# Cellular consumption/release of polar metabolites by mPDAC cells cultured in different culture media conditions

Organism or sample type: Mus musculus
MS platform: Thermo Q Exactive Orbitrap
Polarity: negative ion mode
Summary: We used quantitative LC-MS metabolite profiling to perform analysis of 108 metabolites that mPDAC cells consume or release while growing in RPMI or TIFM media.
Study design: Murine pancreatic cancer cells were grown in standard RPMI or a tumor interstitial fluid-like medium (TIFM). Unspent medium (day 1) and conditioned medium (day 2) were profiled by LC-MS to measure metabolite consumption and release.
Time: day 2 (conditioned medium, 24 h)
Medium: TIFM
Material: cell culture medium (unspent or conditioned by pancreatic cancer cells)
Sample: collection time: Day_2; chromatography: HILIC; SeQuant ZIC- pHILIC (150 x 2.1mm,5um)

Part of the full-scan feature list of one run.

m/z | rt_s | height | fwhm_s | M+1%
260.054 | 491 | 1.8e6 | 20 | -
319.152 | 491 | 1.1e6 | 14 | -
182.076 | 491 | 1.1e6 | 19 | -
486.224 | 491 | 9.3e5 | 12 | -
337.155 | 491 | 6.7e5 | 14 | 13
92.035 | 491 | 5.3e5 | 19 | -
199.085 | 491 | 4.8e5 | 12 | -
485.228 | 491 | 4.7e5 | 12 | -
259.057 | 491 | 4.6e5 | 20 | -
105.039 | 491 | 3.5e5 | 13 | -
321.143 | 492 | 1.1e6 | 11 | -
256.005 | 492 | 3.9e5 | 19 | -
156.084 | 492 | 3.4e5 | 20 | -
156.088 | 492 | 2.8e5 | 16 | -
270.092 | 495 | 3.6e6 | 11 | 4
269.096 | 495 | 8.8e5 | 11 | -
216.046 | 495 | 3.0e5 | 24 | -
399.130 | 495 | 2.5e5 | 20 | -
182.966 | 496 | 1.9e6 | 97 | -
105.020 | 496 | 1.3e6 | 8 | -
184.963 | 496 | 6.5e5 | 98 | -
262.107 | 496 | 3.4e5 | 12 | -
96.978 | 496 | 3.1e5 | 85 | -
84.010 | 501 | 2.6e6 | 32 | -
104.000 | 502 | 1.8e6 | 14 | -
338.032 | 502 | 1.2e6 | 17 | 11
194.908 | 502 | 1.1e6 | 36 | -
170.998 | 502 | 4.5e5 | 59 | -
104.000 | 508 | 1.6e6 | 11 | -
222.100 | 508 | 5.9e5 | 12 | 11
94.981 | 511 | 1.1e7 | 14 | -
173.959 | 511 | 5.9e5 | 31 | 14
100.986 | 511 | 4.6e5 | 13 | -
154.949 | 511 | 4.5e5 | 31 | -
172.959 | 513 | 6.4e6 | 25 | -
174.956 | 513 | 3.9e5 | 31 | -
76.971 | 513 | 3.0e5 | 30 | -
135.031 | 516 | 1.2e6 | 6 | -
182.086 | 517 | 5.3e6 | 12 | -
94.981 | 518 | 1.1e7 | 14 | -
235.956 | 520 | 4.9e5 | 31 | -
139.044 | 520 | 4.6e5 | 11 | -
343.024 | 520 | 2.7e5 | 12 | 14
232.927 | 522 | 8.5e5 | 30 | -
169.057 | 522 | 4.8e5 | 12 | -
310.905 | 522 | 3.3e5 | 24 | -
297.088 | 523 | 5.3e5 | 12 | -
104.000 | 528 | 1.5e6 | 29 | -
167.023 | 528 | 1.0e6 | 10 | 5
100.986 | 528 | 4.9e5 | 20 | -
238.004 | 530 | 2.5e5 | 10 | -
94.981 | 532 | 1.0e7 | 26 | -
254.884 | 532 | 3.8e6 | 13 | -
80.917 | 532 | 1.4e6 | 7 | -
78.919 | 532 | 1.1e6 | 13 | -
142.918 | 532 | 8.2e5 | 11 | -
140.920 | 532 | 6.9e5 | 11 | -
330.864 | 532 | 6.2e5 | 12 | 19
96.971 | 533 | 6.2e6 | 4 | -
252.886 | 533 | 3.6e6 | 13 | -
98.968 | 533 | 2.1e6 | 4 | -
253.886 | 533 | 3.5e5 | 13 | -
255.884 | 535 | 3.3e5 | 13 | 17
98.968 | 536 | 1.4e7 | 5 | -
170.835 | 538 | 3.7e5 | 11 | -
238.963 | 538 | 3.0e5 | 8 | -
236.965 | 538 | 2.8e5 | 10 | -
364.892 | 538 | 2.5e5 | 23 | -
268.903 | 539 | 4.2e5 | 11 | -
98.974 | 539 | 3.0e5 | 7 | -
286.914 | 540 | 3.1e6 | 22 | -
288.911 | 540 | 1.3e6 | 21 | -
192.056 | 540 | 5.6e5 | 22 | -
260.054 | 540 | 2.7e5 | 8 | -
208.936 | 541 | 2.5e7 | 23 | -
210.933 | 541 | 1.0e7 | 23 | -
157.038 | 541 | 9.5e6 | 10 | 4
193.015 | 541 | 2.5e6 | 11 | 4
209.936 | 541 | 2.4e6 | 20 | 10
212.930 | 541 | 5.8e5 | 21 | -
217.050 | 541 | 4.4e5 | 12 | 12
134.896 | 542 | 1.2e6 | 21 | -
245.045 | 542 | 1.2e6 | 17 | 8
287.914 | 542 | 4.2e5 | 23 | 9
98.964 | 545 | 3.5e5 | 11 | -
132.869 | 545 | 3.4e5 | 24 | -
96.981 | 545 | 2.8e5 | 8 | -
96.970 | 547 | 1.5e8 | 10 | 0
312.911 | 547 | 1.2e6 | 12 | 27
97.974 | 547 | 1.2e6 | 11 | -
133.053 | 547 | 7.5e5 | 15 | -
311.914 | 547 | 3.4e5 | 11 | -
252.943 | 547 | 3.2e5 | 11 | -
330.922 | 548 | 2.0e6 | 12 | 22
128.036 | 548 | 1.7e6 | 15 | 6
92.929 | 548 | 7.7e5 | 13 | -
128.893 | 548 | 6.0e5 | 10 | 16
94.926 | 548 | 5.0e5 | 13 | -
329.925 | 548 | 4.6e5 | 11 | -
72.944 | 548 | 3.8e5 | 8 | -
117.020 | 548 | 3.4e5 | 12 | -
198.956 | 548 | 2.8e5 | 16 | -
132.887 | 548 | 2.7e5 | 11 | -
100.972 | 548 | 2.7e5 | 18 | -
97.974 | 550 | 1.4e6 | 17 | 7
96.962 | 550 | 4.1e5 | 13 | -
96.974 | 551 | 1.2e6 | 10 | 4
96.967 | 551 | 1.1e6 | 5 | -
132.955 | 552 | 8.1e5 | 20 | -
136.893 | 552 | 4.3e5 | 23 | -
96.971 | 553 | 1.5e8 | 8 | -
130.958 | 553 | 2.5e6 | 18 | -
319.009 | 553 | 4.2e5 | 7 | -
210.101 | 553 | 3.4e5 | 8 | -
150.032 | 553 | 3.2e5 | 13 | -
197.810 | 554 | 6.5e5 | 23 | -
195.812 | 554 | 4.4e5 | 25 | -
215.035 | 556 | 3.2e7 | 18 | 6
221.055 | 556 | 1.0e7 | 18 | 0
94.981 | 556 | 1.0e7 | 4 | -
199.807 | 556 | 3.2e5 | 25 | -
170.835 | 556 | 2.8e5 | 8 | -
220.051 | 557 | 4.9e5 | 18 | -
76.971 | 560 | 2.5e5 | 14 | -
118.052 | 563 | 8.6e6 | 14 | 3
122.065 | 563 | 4.7e5 | 14 | -
84.010 | 564 | 3.0e6 | 14 | -
76.971 | 564 | 2.5e5 | 6 | -
94.981 | 565 | 1.2e7 | 11 | -
88.041 | 565 | 2.4e6 | 4 | -
205.037 | 565 | 3.8e5 | 13 | 12
160.084 | 566 | 1.6e6 | 14 | -
298.117 | 566 | 9.9e5 | 13 | 12
89.025 | 566 | 9.3e5 | 15 | 2
304.137 | 566 | 3.0e5 | 14 | -
154.063 | 567 | 6.3e6 | 14 | 6
88.041 | 569 | 1.2e7 | 5 | -
171.008 | 569 | 9.0e5 | 13 | 3
334.128 | 569 | 6.8e5 | 14 | 12
299.159 | 569 | 3.0e5 | 13 | -
318.099 | 570 | 1.8e6 | 13 | 10
340.149 | 570 | 4.1e5 | 17 | 12
129.020 | 571 | 5.2e5 | 13 | -
96.978 | 571 | 2.7e5 | 9 | -
130.063 | 573 | 1.8e7 | 14 | 4
76.971 | 573 | 3.1e5 | 14 | -
261.134 | 573 | 2.7e5 | 9 | -
88.041 | 574 | 2.0e7 | 12 | 2
84.010 | 574 | 3.2e6 | 15 | -
367.108 | 574 | 9.6e5 | 17 | 14
373.129 | 574 | 6.1e5 | 18 | 8
113.025 | 574 | 6.0e5 | 14 | -
91.051 | 576 | 7.3e5 | 11 | -
94.981 | 577 | 1.3e7 | 19 | -
104.000 | 577 | 1.5e6 | 28 | -
310.128 | 578 | 6.8e5 | 14 | 10
283.116 | 578 | 2.9e5 | 17 | 9
92.035 | 579 | 5.2e5 | 26 | -
170.059 | 579 | 2.7e5 | 13 | -
89.025 | 580 | 1.7e6 | 20 | 3
95.981 | 580 | 5.7e5 | 55 | -
179.058 | 582 | 2.9e6 | 18 | 6
185.078 | 582 | 9.2e5 | 21 | -
242.054 | 582 | 9.1e5 | 18 | -
161.047 | 582 | 7.2e5 | 24 | 7
119.036 | 582 | 6.6e5 | 19 | 5
359.123 | 582 | 5.5e5 | 11 | 15
365.143 | 582 | 3.3e5 | 12 | -
71.014 | 582 | 3.2e5 | 19 | -
248.074 | 582 | 2.9e5 | 18 | -
208.936 | 583 | 1.0e6 | 11 | -
113.025 | 583 | 7.8e5 | 12 | 5
101.025 | 583 | 6.7e5 | 26 | 5
143.036 | 583 | 4.3e5 | 24 | -
210.933 | 583 | 3.8e5 | 9 | -
118.042 | 583 | 3.1e5 | 19 | -
167.067 | 584 | 8.6e5 | 13 | -
325.128 | 585 | 1.0e6 | 8 | 11
330.145 | 585 | 4.2e5 | 8 | -
331.148 | 585 | 3.8e5 | 9 | -
304.073 | 587 | 1.9e6 | 11 | 10
104.000 | 587 | 1.3e6 | 6 | -
310.093 | 587 | 6.0e5 | 11 | -
307.077 | 587 | 3.2e5 | 12 | -
94.981 | 589 | 1.3e7 | 7 | -
271.006 | 590 | 3.1e5 | 27 | -
145.063 | 591 | 1.4e7 | 8 | 5
94.981 | 591 | 1.3e7 | 13 | 0
150.080 | 591 | 6.0e6 | 13 | -
270.079 | 591 | 3.8e5 | 12 | -
127.052 | 591 | 2.7e5 | 11 | -
165.021 | 592 | 2.4e7 | 12 | 8
121.030 | 592 | 2.5e6 | 12 | 6
124.003 | 592 | 3.2e5 | 13 | -
124.008 | 597 | 5.4e7 | 14 | 1
249.024 | 597 | 1.7e6 | 14 | 3
79.958 | 597 | 4.5e5 | 18 | -
127.012 | 598 | 1.4e7 | 18 | -
252.028 | 598 | 8.9e5 | 14 | 2
131.047 | 600 | 2.3e6 | 13 | 4
98.968 | 600 | 9.7e5 | 6 | -
129.008 | 600 | 6.7e5 | 18 | -
135.061 | 600 | 4.3e5 | 14 | -
124.012 | 600 | 3.2e5 | 20 | -
167.067 | 605 | 8.8e5 | 13 | -
100.986 | 605 | 4.3e5 | 63 | -
195.082 | 606 | 5.0e6 | 12 | -
98.968 | 606 | 9.8e5 | 12 | -
188.058 | 607 | 3.0e6 | 13 | 7
297.975 | 609 | 3.2e6 | 15 | -
300.979 | 609 | 9.1e5 | 15 | -
298.974 | 609 | 3.4e5 | 14 | 13
194.907 | 609 | 2.6e5 | 19 | -
95.981 | 610 | 5.0e5 | 8 | -
299.971 | 610 | 2.9e5 | 17 | -
235.956 | 611 | 5.0e5 | 15 | -
375.953 | 611 | 4.7e5 | 12 | 17
172.959 | 612 | 3.9e6 | 12 | -
232.927 | 612 | 4.6e5 | 11 | -
210.933 | 612 | 3.8e5 | 14 | -
173.959 | 612 | 3.2e5 | 12 | 16
76.032 | 613 | 1.7e6 | 4 | -
146.047 | 613 | 8.1e5 | 5 | -
74.025 | 615 | 4.3e6 | 5 | -
208.936 | 615 | 8.7e5 | 14 | -
281.013 | 616 | 1.8e6 | 8 | -
104.000 | 616 | 1.4e6 | 33 | -
278.003 | 616 | 1.1e6 | 8 | -
94.981 | 617 | 1.3e7 | 15 | -
107.046 | 617 | 7.9e6 | 9 | -
104.036 | 617 | 4.8e6 | 8 | -
84.010 | 618 | 3.4e6 | 20 | -
98.968 | 618 | 7.4e5 | 16 | -
318.107 | 618 | 6.6e5 | 9 | -
76.971 | 618 | 3.4e5 | 19 | -
146.040 | 618 | 3.4e5 | 15 | -
102.057 | 618 | 3.0e5 | 26 | -
76.032 | 619 | 8.2e6 | 12 | -
320.014 | 619 | 1.3e6 | 8 | 7
325.031 | 619 | 5.9e5 | 8 | -
78.960 | 619 | 3.2e5 | 12 | -
188.964 | 619 | 3.2e5 | 9 | -
146.047 | 621 | 7.7e7 | 6 | 5
110.986 | 621 | 1.7e6 | 11 | -
74.025 | 622 | 7.1e6 | 9 | 3
258.040 | 622 | 4.1e5 | 8 | 8
298.118 | 623 | 3.3e5 | 12 | -
146.047 | 624 | 8.2e7 | 5 | 5
151.064 | 624 | 4.3e7 | 14 | 0
150.061 | 624 | 1.3e6 | 14 | -
244.061 | 624 | 1.1e6 | 12 | 8
293.101 | 624 | 3.6e5 | 11 | 23
174.042 | 625 | 1.8e7 | 12 | 6
130.052 | 625 | 3.6e5 | 12 | -
180.992 | 625 | 2.8e5 | 13 | -
147.044 | 625 | 2.6e5 | 13 | -
181.016 | 626 | 1.2e6 | 14 | 10
128.036 | 628 | 3.5e6 | 16 | 5
194.050 | 628 | 2.9e6 | 11 | -
133.053 | 628 | 1.5e6 | 18 | -
146.042 | 628 | 5.3e5 | 12 | -
76.971 | 628 | 2.8e5 | 12 | -
151.058 | 628 | 2.7e5 | 13 | -
320.101 | 628 | 2.5e5 | 12 | -
152.048 | 629 | 6.6e6 | 12 | -
180.110 | 629 | 4.6e5 | 12 | -
131.084 | 629 | 4.0e5 | 12 | -
168.029 | 629 | 3.0e5 | 14 | -
136.045 | 630 | 1.3e7 | 4 | -
174.090 | 630 | 1.4e6 | 13 | 7
147.031 | 630 | 1.0e6 | 13 | -
300.051 | 630 | 3.8e5 | 25 | -
98.968 | 631 | 5.8e5 | 24 | -
104.000 | 635 | 1.4e6 | 38 | -
160.063 | 635 | 3.6e5 | 12 | 7
191.021 | 636 | 4.7e5 | 35 | -
88.041 | 636 | 2.9e5 | 15 | -
135.041 | 637 | 1.1e6 | 15 | -
119.018 | 637 | 2.9e5 | 15 | -
136.045 | 638 | 5.1e7 | 12 | 0
132.031 | 638 | 3.6e7 | 15 | 4
76.040 | 638 | 1.0e6 | 13 | -
291.065 | 638 | 3.5e5 | 9 | -
121.034 | 641 | 8.9e6 | 13 | -
120.030 | 641 | 3.6e5 | 11 | -
94.981 | 642 | 1.2e7 | 6 | -
136.040 | 642 | 3.2e5 | 15 | -
128.036 | 643 | 1.0e6 | 5 | -
310.011 | 643 | 8.1e5 | 18 | -
117.020 | 643 | 6.2e5 | 4 | -
305.998 | 643 | 5.2e5 | 18 | -
94.981 | 644 | 1.4e7 | 5 | -
129.020 | 644 | 8.9e6 | 7 | 4
173.040 | 644 | 2.6e5 | 11 | -
147.031 | 645 | 3.7e6 | 4 | -
85.030 | 645 | 6.4e5 | 11 | 5
181.046 | 648 | 9.3e6 | 11 | 0
175.026 | 648 | 1.9e6 | 11 | 6
90.020 | 648 | 6.5e5 | 7 | -
180.043 | 648 | 3.2e5 | 12 | -
163.036 | 648 | 2.5e5 | 13 | -
146.047 | 649 | 3.3e6 | 13 | -
210.030 | 649 | 1.5e6 | 12 | 5
94.981 | 651 | 1.4e7 | 7 | -
117.020 | 652 | 1.6e7 | 8 | 4
147.031 | 652 | 1.5e7 | 12 | 6
95.981 | 652 | 5.6e5 | 17 | -
73.030 | 652 | 3.4e5 | 11 | -
76.971 | 657 | 3.4e5 | 18 | -
94.981 | 658 | 1.4e7 | 17 | -
172.959 | 658 | 6.7e6 | 12 | -
145.015 | 658 | 2.8e6 | 4 | -
232.927 | 658 | 6.9e5 | 10 | -
173.959 | 658 | 5.7e5 | 12 | 14
100.986 | 658 | 4.6e5 | 45 | -
154.949 | 658 | 4.5e5 | 12 | -
174.956 | 658 | 4.4e5 | 12 | -
96.978 | 658 | 3.6e5 | 101 | -
208.936 | 658 | 3.4e5 | 12 | -
235.955 | 660 | 4.4e5 | 17 | -
145.015 | 664 | 2.3e7 | 6 | 6
84.010 | 664 | 3.2e6 | 49 | -
95.981 | 664 | 5.1e5 | 14 | -
150.032 | 665 | 5.3e6 | 8 | -
101.025 | 665 | 1.7e6 | 8 | 4
318.982 | 665 | 6.6e5 | 8 | 12
239.018 | 665 | 6.0e5 | 11 | 8
247.033 | 665 | 5.4e5 | 10 | -
164.040 | 665 | 3.2e5 | 8 | 13
160.026 | 665 | 3.0e5 | 10 | 7
78.960 | 667 | 3.6e5 | 6 | -
229.014 | 668 | 1.1e6 | 8 | 6
140.013 | 669 | 7.0e6 | 13 | 2
252.926 | 669 | 5.2e5 | 5 | -
330.904 | 669 | 2.6e5 | 5 | -
326.992 | 670 | 5.7e5 | 7 | 6
237.991 | 671 | 4.5e5 | 10 | -
334.882 | 673 | 3.5e5 | 28 | 6
196.896 | 675 | 3.1e5 | 14 | -
96.970 | 676 | 2.9e7 | 14 | 0
194.948 | 676 | 1.2e7 | 12 | 0
292.926 | 676 | 6.5e6 | 12 | 1
176.937 | 676 | 2.6e6 | 11 | -
488.881 | 676 | 3.4e5 | 11 | -
78.960 | 677 | 1.6e6 | 11 | -
390.904 | 677 | 1.3e6 | 12 | -
128.036 | 677 | 1.1e6 | 13 | -
512.827 | 679 | 4.0e5 | 12 | -
133.015 | 680 | 4.5e7 | 4 | 4
137.029 | 680 | 7.5e6 | 4 | -
610.807 | 680 | 2.9e5 | 12 | -
228.085 | 681 | 3.1e5 | 13 | -
412.886 | 683 | 2.5e5 | 20 | -
230.993 | 685 | 2.1e6 | 14 | 5
133.011 | 685 | 1.1e6 | 11 | -
133.008 | 685 | 3.8e5 | 10 | -
235.006 | 685 | 3.8e5 | 14 | -
137.029 | 686 | 2.4e7 | 12 | 0
119.018 | 686 | 7.3e5 | 12 | -
133.015 | 687 | 1.5e8 | 12 | 4
115.005 | 687 | 4.5e6 | 12 | 4
275.024 | 687 | 7.5e5 | 8 | 9
136.025 | 687 | 5.9e5 | 7 | -
78.960 | 687 | 5.0e5 | 8 | -
71.014 | 687 | 3.2e5 | 8 | -
259.024 | 688 | 6.0e5 | 19 | 10
94.981 | 691 | 5.0e6 | 7 | -
128.036 | 691 | 1.5e6 | 63 | -
179.058 | 692 | 4.7e6 | 14 | 6
84.010 | 692 | 2.6e6 | 6 | -
321.066 | 692 | 3.4e5 | 10 | 15
133.029 | 692 | 2.6e5 | 17 | -
289.035 | 693 | 3.5e5 | 13 | -
316.957 | 693 | 2.9e5 | 14 | -
277.035 | 694 | 4.4e5 | 13 | -
94.981 | 695 | 5.1e6 | 5 | -
254.915 | 698 | 1.3e6 | 18 | -
314.883 | 698 | 4.2e5 | 17 | -
272.926 | 699 | 2.5e5 | 17 | -
314.968 | 702 | 4.4e5 | 28 | 11
174.948 | 705 | 1.8e6 | 25 | -
152.988 | 705 | 4.7e5 | 12 | -
252.926 | 706 | 1.7e6 | 38 | -
348.915 | 706 | 7.3e5 | 38 | 15
234.916 | 706 | 4.2e5 | 38 | -
270.937 | 706 | 3.2e5 | 39 | -
330.905 | 708 | 7.2e5 | 38 | -
426.893 | 708 | 3.1e5 | 39 | 24
112.053 | 709 | 1.7e6 | 65 | -
236.990 | 709 | 5.2e5 | 32 | -
312.894 | 709 | 3.5e5 | 38 | -
104.000 | 710 | 8.8e5 | 46 | -
262.965 | 714 | 5.0e5 | 21 | -
187.997 | 715 | 3.1e5 | 19 | -
184.987 | 717 | 3.2e6 | 19 | 3
425.084 | 717 | 1.3e6 | 13 | 14
175.038 | 717 | 1.0e6 | 12 | 5
132.031 | 717 | 4.2e5 | 25 | -
340.943 | 717 | 2.8e5 | 21 | 11
259.024 | 719 | 2.2e6 | 13 | 7
